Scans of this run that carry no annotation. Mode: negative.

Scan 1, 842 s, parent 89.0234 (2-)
mass: [52.382,66.166,68.891,68.995,69.090,71.013,75.036,75.259,77.945,78.488,81.981,82.141,82.227,86.098,89.023,96.231,107.884]
intensity: [0.01,0.01,0.01,0.01,0.01,0.02,0.01,0.01,0.01,0.01,0.01,0.01,0.01,0.01,1.00,0.01,0.01]

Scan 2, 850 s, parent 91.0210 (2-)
mass: [59.966,74.990,75.961,91.021,93.000]
intensity: [0.11,1.00,0.05,0.17,0.71]

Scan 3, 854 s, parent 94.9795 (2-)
mass: [76.969,94.980]
intensity: [1.00,0.43]

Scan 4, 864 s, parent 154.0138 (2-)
mass: [66.034,110.024,154.014]
intensity: [0.71,1.00,0.28]

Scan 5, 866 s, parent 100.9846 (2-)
mass: [54.089,56.995,58.938,60.992,66.589,69.372,70.697,75.423,75.427,75.444,75.479,75.488,77.945,81.903,82.303,82.496,107.883,111.153]
intensity: [0.04,1.00,0.05,0.56,0.04,0.04,0.05,0.04,0.05,0.05,0.04,0.04,0.05,0.04,0.04,0.05,0.05,0.04]

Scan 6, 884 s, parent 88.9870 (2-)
mass: [51.122,54.129,58.938,59.013,60.992,63.686,66.608,66.668,69.294,70.699,71.012,76.053,86.366,87.008,88.987,96.229,99.947,107.882]
intensity: [0.05,0.07,0.05,0.06,1.00,0.06,0.06,0.05,0.06,0.05,0.20,0.06,0.10,0.09,0.71,0.10,0.06,0.08]

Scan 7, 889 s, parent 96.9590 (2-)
mass: [76.969,78.958,78.966,79.956,96.959]
intensity: [0.01,0.08,0.03,0.09,1.00]

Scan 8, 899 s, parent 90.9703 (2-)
mass: [59.966,74.990,75.961,90.970,93.000]
intensity: [0.11,1.00,0.05,0.14,0.73]

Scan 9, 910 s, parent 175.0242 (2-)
mass: [69.034,87.044,113.023,131.034,157.014,175.024]
intensity: [0.15,0.16,0.08,0.06,1.00,0.21]

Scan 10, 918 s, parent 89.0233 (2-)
mass: [59.515,63.267,71.012,74.684,74.920,77.948,78.351,82.399,85.976,86.054,87.008,89.023,99.418,107.891]
intensity: [0.01,0.01,0.02,0.01,0.01,0.01,0.01,0.01,0.01,0.01,0.02,1.00,0.01,0.01]

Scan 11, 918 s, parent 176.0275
mass: [69.034,70.037,87.044,88.048,114.027,132.037,158.017,176.028]
intensity: [0.06,0.08,0.05,0.10,0.05,0.03,1.00,0.19]

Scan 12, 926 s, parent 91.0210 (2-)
mass: [59.013,59.966,74.990,75.961,91.021,93.000]
intensity: [0.02,0.12,1.00,0.05,0.16,0.68]

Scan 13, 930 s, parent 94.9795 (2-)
mass: [76.969,94.980]
intensity: [1.00,0.43]

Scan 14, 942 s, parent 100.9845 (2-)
mass: [50.951,56.995,58.938,60.992,69.616,82.834,86.205,86.740,107.885]
intensity: [0.03,1.00,0.04,0.49,0.03,0.03,0.03,0.03,0.04]

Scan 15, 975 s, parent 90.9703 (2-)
mass: [59.966,74.990,75.961,90.970,93.000]
intensity: [0.12,1.00,0.05,0.14,0.73]

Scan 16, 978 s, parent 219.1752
mass: [51.968,64.012,77.947,78.896,100.087,145.844,180.816,183.840,183.856,219.175]
intensity: [0.01,0.01,0.01,0.01,0.01,0.01,0.01,0.01,0.01,1.00]

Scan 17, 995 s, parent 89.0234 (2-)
mass: [54.129,58.539,64.419,68.600,69.915,70.702,71.013,75.698,77.947,82.296,86.370,87.007,89.023,96.230]
intensity: [0.01,0.01,0.01,0.01,0.01,0.01,0.03,0.01,0.01,0.01,0.01,0.01,1.00,0.01]

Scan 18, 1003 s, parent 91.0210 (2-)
mass: [59.966,74.990,75.961,91.021,93.000]
intensity: [0.12,1.00,0.04,0.18,0.76]

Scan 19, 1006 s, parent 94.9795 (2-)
mass: [76.969,94.980]
intensity: [1.00,0.40]

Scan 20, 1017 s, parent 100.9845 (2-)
mass: [50.683,54.124,56.995,57.391,60.992,70.051,70.693,78.434,82.736,89.316,96.220,107.875]
intensity: [0.03,0.04,1.00,0.04,0.63,0.04,0.06,0.04,0.05,0.05,0.04,0.05]

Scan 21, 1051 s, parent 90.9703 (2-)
mass: [59.966,74.990,75.961,90.970,93.000]
intensity: [0.12,1.00,0.05,0.16,0.67]

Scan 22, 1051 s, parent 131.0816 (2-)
mass: [61.540,69.342,72.465,72.493,75.496,75.502,75.652,75.682,79.050,79.086,82.686,82.691,85.065,86.585,96.222,107.875,121.782,131.082]
intensity: [0.02,0.02,0.03,0.03,0.02,0.03,0.02,0.03,0.03,0.03,0.02,0.02,0.03,0.03,0.03,0.02,0.02,1.00]

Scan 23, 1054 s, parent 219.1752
mass: [77.941,78.966,107.875,131.956,193.018,219.176]
intensity: [0.01,0.01,0.01,0.01,0.01,1.00]

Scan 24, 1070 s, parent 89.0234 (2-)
mass: [50.465,53.185,58.934,62.585,65.507,69.151,71.013,72.146,72.268,75.340,75.558,75.583,82.564,82.597,86.358,89.023,107.875]
intensity: [0.01,0.01,0.01,0.01,0.01,0.01,0.02,0.01,0.01,0.01,0.01,0.01,0.01,0.01,0.01,1.00,0.01]

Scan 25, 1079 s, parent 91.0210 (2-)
mass: [59.012,59.966,74.990,75.961,91.021,93.000]
intensity: [0.02,0.11,1.00,0.05,0.16,0.69]

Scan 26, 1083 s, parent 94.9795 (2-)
mass: [76.969,94.980]
intensity: [1.00,0.44]

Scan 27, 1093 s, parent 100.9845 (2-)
mass: [56.995,60.992,66.632,66.714,69.436,72.423,75.489,75.494,75.604,75.608,75.629,78.909,79.004,79.008,79.013,82.638,86.366,116.867]
intensity: [1.00,0.58,0.04,0.04,0.05,0.05,0.04,0.04,0.05,0.06,0.04,0.04,0.04,0.05,0.04,0.04,0.05,0.04]

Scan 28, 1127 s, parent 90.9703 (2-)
mass: [59.966,74.990,75.961,90.970,93.000]
intensity: [0.11,1.00,0.05,0.17,0.70]

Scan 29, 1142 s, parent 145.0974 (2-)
mass: [58.941,72.486,75.313,75.650,75.674,77.951,82.585,86.369,90.507,90.758,96.234,101.060,107.891,116.959,121.794,133.525,145.098,155.748]
intensity: [0.01,0.01,0.01,0.01,0.01,0.01,0.01,0.01,0.01,0.01,0.01,0.01,0.01,0.01,0.01,0.01,1.00,0.01]

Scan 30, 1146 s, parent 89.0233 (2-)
mass: [58.942,63.915,69.315,69.319,69.323,69.328,69.354,69.381,71.012,72.298,75.477,75.482,75.548,78.866,82.334,82.494,87.007,89.023]
intensity: [0.01,0.01,0.01,0.01,0.01,0.01,0.01,0.01,0.04,0.01,0.01,0.01,0.01,0.01,0.01,0.01,0.02,1.00]

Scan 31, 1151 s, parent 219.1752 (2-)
mass: [77.943,78.755,78.794,78.803,82.417,82.427,82.536,86.294,90.552,96.226,104.837,121.788,133.331,145.976,155.518,183.734,215.034,219.176]
intensity: [0.01,0.01,0.01,0.01,0.01,0.01,0.01,0.01,0.01,0.01,0.01,0.01,0.01,0.01,0.01,0.01,0.03,1.00]

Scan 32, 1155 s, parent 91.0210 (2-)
mass: [59.013,59.966,74.990,75.961,91.021,93.000]
intensity: [0.02,0.09,1.00,0.05,0.17,0.68]

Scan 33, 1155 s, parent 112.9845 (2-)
mass: [68.995,86.369,107.887,112.985]
intensity: [1.00,0.02,0.02,0.06]

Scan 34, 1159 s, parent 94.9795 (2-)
mass: [76.969,94.980]
intensity: [1.00,0.40]

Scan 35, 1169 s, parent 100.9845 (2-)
mass: [50.823,56.995,58.936,60.992,69.333,70.697,75.445,75.450,75.494,77.942,96.226,107.877]
intensity: [0.04,1.00,0.05,0.54,0.04,0.04,0.04,0.05,0.05,0.06,0.05,0.06]

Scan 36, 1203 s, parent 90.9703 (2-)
mass: [59.966,74.990,75.961,90.970,93.000]
intensity: [0.12,1.00,0.04,0.18,0.73]

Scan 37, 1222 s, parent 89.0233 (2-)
mass: [64.409,69.227,71.012,72.383,75.497,75.522,77.934,78.889,78.894,78.916,82.549,82.599,86.422,87.008,89.023,90.566,96.214,99.684]
intensity: [0.01,0.01,0.03,0.01,0.01,0.01,0.01,0.01,0.01,0.01,0.01,0.01,0.01,0.01,1.00,0.01,0.01,0.01]

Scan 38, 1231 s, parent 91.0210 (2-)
mass: [59.013,59.966,74.990,75.961,91.021,93.000]
intensity: [0.02,0.10,1.00,0.04,0.18,0.72]

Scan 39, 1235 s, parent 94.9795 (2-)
mass: [76.969,94.980]
intensity: [1.00,0.44]

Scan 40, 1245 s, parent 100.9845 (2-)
mass: [56.995,60.227,60.992,64.418,69.307,69.432,75.563,77.943,82.090,82.645,82.662,86.364,94.260,94.850,115.849,116.484]
intensity: [1.00,0.03,0.45,0.03,0.04,0.04,0.04,0.04,0.03,0.04,0.03,0.07,0.04,0.03,0.03,0.03]

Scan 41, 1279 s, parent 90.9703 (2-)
mass: [59.013,59.966,74.990,75.961,90.970,93.000]
intensity: [0.02,0.11,1.00,0.05,0.20,0.69]

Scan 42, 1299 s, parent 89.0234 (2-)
mass: [66.412,69.278,69.347,69.376,71.013,75.376,75.542,75.665,77.944,78.542,82.542,82.574,86.364,87.008,89.023,96.226,99.448,107.878]
intensity: [0.01,0.01,0.01,0.01,0.04,0.01,0.01,0.01,0.01,0.01,0.01,0.01,0.01,0.01,1.00,0.01,0.01,0.01]

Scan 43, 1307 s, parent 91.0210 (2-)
mass: [59.966,74.990,75.961,91.021,93.000]
intensity: [0.12,1.00,0.05,0.17,0.71]

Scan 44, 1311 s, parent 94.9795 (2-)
mass: [76.969,94.980]
intensity: [1.00,0.42]

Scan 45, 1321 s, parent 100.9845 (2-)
mass: [51.356,56.995,60.992,64.417,69.055,69.060,69.080,72.076,75.189,75.249,75.336,75.778,78.489,78.550,78.683,78.697,82.245,89.435]
intensity: [0.03,1.00,0.42,0.04,0.03,0.03,0.03,0.03,0.04,0.05,0.03,0.03,0.04,0.03,0.04,0.04,0.05,0.03]

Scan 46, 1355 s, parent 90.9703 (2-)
mass: [59.013,59.966,74.990,75.961,90.970,93.000]
intensity: [0.02,0.10,1.00,0.05,0.21,0.71]

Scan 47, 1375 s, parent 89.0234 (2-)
mass: [66.594,69.251,69.440,71.013,72.397,75.350,75.423,75.582,75.635,75.640,78.812,79.017,82.399,82.523,82.582,82.615,87.008,89.023]
intensity: [0.01,0.01,0.01,0.01,0.01,0.01,0.01,0.01,0.01,0.01,0.01,0.01,0.01,0.01,0.01,0.01,0.01,1.00]

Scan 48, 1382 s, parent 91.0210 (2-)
mass: [59.012,59.966,74.990,75.961,91.021,93.000]
intensity: [0.03,0.11,1.00,0.05,0.18,0.70]

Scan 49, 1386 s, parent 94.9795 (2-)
mass: [76.969,94.980]
intensity: [1.00,0.44]

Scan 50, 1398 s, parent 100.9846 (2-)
mass: [56.995,60.992,69.584,70.696,75.530,75.598,75.602,77.943,78.942,78.947,82.452,82.458,82.581,82.668,107.881,110.744,113.056,118.386]
intensity: [1.00,0.63,0.03,0.04,0.05,0.05,0.04,0.04,0.05,0.04,0.04,0.04,0.04,0.04,0.04,0.04,0.04,0.04]

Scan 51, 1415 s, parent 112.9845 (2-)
mass: [68.995,107.873,112.984]
intensity: [1.00,0.02,0.06]

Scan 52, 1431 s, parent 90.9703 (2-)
mass: [59.966,74.990,75.961,90.970,93.000]
intensity: [0.11,1.00,0.05,0.20,0.69]

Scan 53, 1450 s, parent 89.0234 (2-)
mass: [66.593,69.332,69.414,69.468,71.013,72.382,75.498,75.516,75.582,75.594,75.607,77.942,79.006,86.360,87.008,89.023,90.664,107.876]
intensity: [0.01,0.01,0.01,0.01,0.03,0.01,0.01,0.01,0.01,0.01,0.01,0.01,0.01,0.01,0.01,1.00,0.01,0.01]

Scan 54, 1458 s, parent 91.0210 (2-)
mass: [59.013,59.966,74.990,75.961,91.021,93.000]
intensity: [0.02,0.13,1.00,0.05,0.17,0.70]

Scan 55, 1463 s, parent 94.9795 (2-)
mass: [76.969,94.980]
intensity: [1.00,0.39]

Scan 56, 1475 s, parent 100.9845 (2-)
mass: [56.995,60.992,66.540,66.675,69.366,69.443,72.347,72.356,75.590,75.659,77.938,78.924,82.548,82.619,82.643,95.200,96.221,107.874]
intensity: [1.00,0.52,0.03,0.04,0.03,0.04,0.04,0.04,0.04,0.04,0.03,0.03,0.04,0.04,0.03,0.04,0.03,0.05]

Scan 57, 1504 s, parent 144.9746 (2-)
mass: [56.994,69.392,69.495,70.694,72.330,72.483,75.644,75.669,75.674,75.761,78.973,82.709,90.740,105.136,121.777,133.451,155.660,159.056]
intensity: [1.00,0.58,0.65,0.52,0.53,0.65,0.53,0.72,0.64,0.50,0.66,0.60,0.65,0.57,0.75,0.88,0.50,0.54]

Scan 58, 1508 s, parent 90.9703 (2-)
mass: [59.013,59.966,74.990,75.961,90.970,93.000]
intensity: [0.02,0.12,1.00,0.04,0.19,0.76]

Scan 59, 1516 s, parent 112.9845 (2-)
mass: [68.995,112.985]
intensity: [1.00,0.06]

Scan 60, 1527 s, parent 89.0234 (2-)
mass: [58.939,69.380,69.453,69.557,71.013,75.526,75.547,75.621,78.875,82.658,82.690,82.756,83.814,86.242,87.008,89.023,101.247,107.882]
intensity: [0.01,0.01,0.01,0.01,0.03,0.01,0.01,0.01,0.01,0.01,0.01,0.01,0.01,0.01,0.02,1.00,0.01,0.01]

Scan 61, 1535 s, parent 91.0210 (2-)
mass: [59.012,59.966,74.990,75.961,91.021,93.000]
intensity: [0.02,0.11,1.00,0.05,0.17,0.74]

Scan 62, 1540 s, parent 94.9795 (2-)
mass: [58.971,76.969,94.980]
intensity: [0.02,1.00,0.43]

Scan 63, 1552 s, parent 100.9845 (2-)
mass: [56.995,60.992]
intensity: [1.00,0.57]

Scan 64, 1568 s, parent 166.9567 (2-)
mass: [54.128,56.995,59.984,60.992,64.416,75.879,86.365,107.881,122.967,133.424,133.435,140.977,155.634,166.957,183.867,184.968]
intensity: [0.02,0.14,0.08,0.25,0.02,0.02,0.02,0.03,1.00,0.02,0.02,0.25,0.03,0.43,0.03,0.13]

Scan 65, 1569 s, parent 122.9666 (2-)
mass: [54.127,56.995,59.984,64.078,64.081,69.525,70.694,72.515,75.723,77.944,79.122,79.127,82.760,82.765,86.363,96.223,99.986,133.412]
intensity: [0.13,1.00,0.56,0.14,0.14,0.17,0.14,0.15,0.18,0.17,0.15,0.18,0.19,0.16,0.18,0.19,0.13,0.18]

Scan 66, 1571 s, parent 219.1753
mass: [58.938,74.071,78.906,78.984,107.880,219.176]
intensity: [0.01,0.01,0.01,0.01,0.01,1.00]

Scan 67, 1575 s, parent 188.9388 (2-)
mass: [54.125,56.995,58.935,59.984,69.424,75.590,77.940,82.632,82.812,96.225,133.516,155.729,159.065,162.960,183.996,184.480,188.939,206.950]
intensity: [0.01,0.29,0.01,0.23,0.01,0.01,0.01,0.01,0.01,0.01,0.01,0.01,0.01,0.05,0.01,0.01,1.00,0.19]

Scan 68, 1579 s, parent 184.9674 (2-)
mass: [56.995,59.984,60.992,96.987,122.967,140.977,155.744,166.957,184.968]
intensity: [0.21,0.04,0.28,0.06,1.00,0.21,0.02,0.38,0.13]

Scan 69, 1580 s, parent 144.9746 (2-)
mass: [56.995,58.933,60.992,67.083,72.435,75.759,75.914,76.258,83.049,101.060,124.613,133.523,155.737,163.492]
intensity: [1.00,0.15,0.15,0.12,0.12,0.13,0.14,0.12,0.15,0.14,0.14,0.18,0.18,0.11]

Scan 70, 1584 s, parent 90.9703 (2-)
mass: [59.966,74.990,75.961,90.970,93.000]
intensity: [0.11,1.00,0.05,0.14,0.66]

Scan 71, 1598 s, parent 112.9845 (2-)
mass: [68.995,112.984]
intensity: [1.00,0.06]

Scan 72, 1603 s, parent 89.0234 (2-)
mass: [58.937,64.417,66.504,68.686,69.496,69.500,69.521,69.774,70.699,71.012,72.287,73.626,75.367,75.529,87.007,89.023,102.849,107.879]
intensity: [0.01,0.01,0.01,0.01,0.01,0.01,0.01,0.01,0.01,0.03,0.01,0.01,0.01,0.01,0.03,1.00,0.01,0.01]

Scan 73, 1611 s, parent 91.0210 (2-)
mass: [59.966,74.990,75.961,91.021,93.000]
intensity: [0.11,1.00,0.05,0.16,0.71]

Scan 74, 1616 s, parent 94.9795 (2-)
mass: [58.971,76.969,94.980]
intensity: [0.02,1.00,0.42]

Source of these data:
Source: Homo sapiens
Acquired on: Thermo Q Exactive HF hybrid Orbitrap
Preparation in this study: Stool polar metabolite extraction at 10 mg/mL; HILIC (SeQuant ZIC-pHILIC) LC-MS/MS on Thermo Q Exactive HF with data-dependent acquisition.
Run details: clinical group: peanut allergic; material: feces; chromatography: HILIC; SeQuant ZIC-pHILIC (150 x 2.1 mm,5um); allergic infant: Allergic 8 yrs
Data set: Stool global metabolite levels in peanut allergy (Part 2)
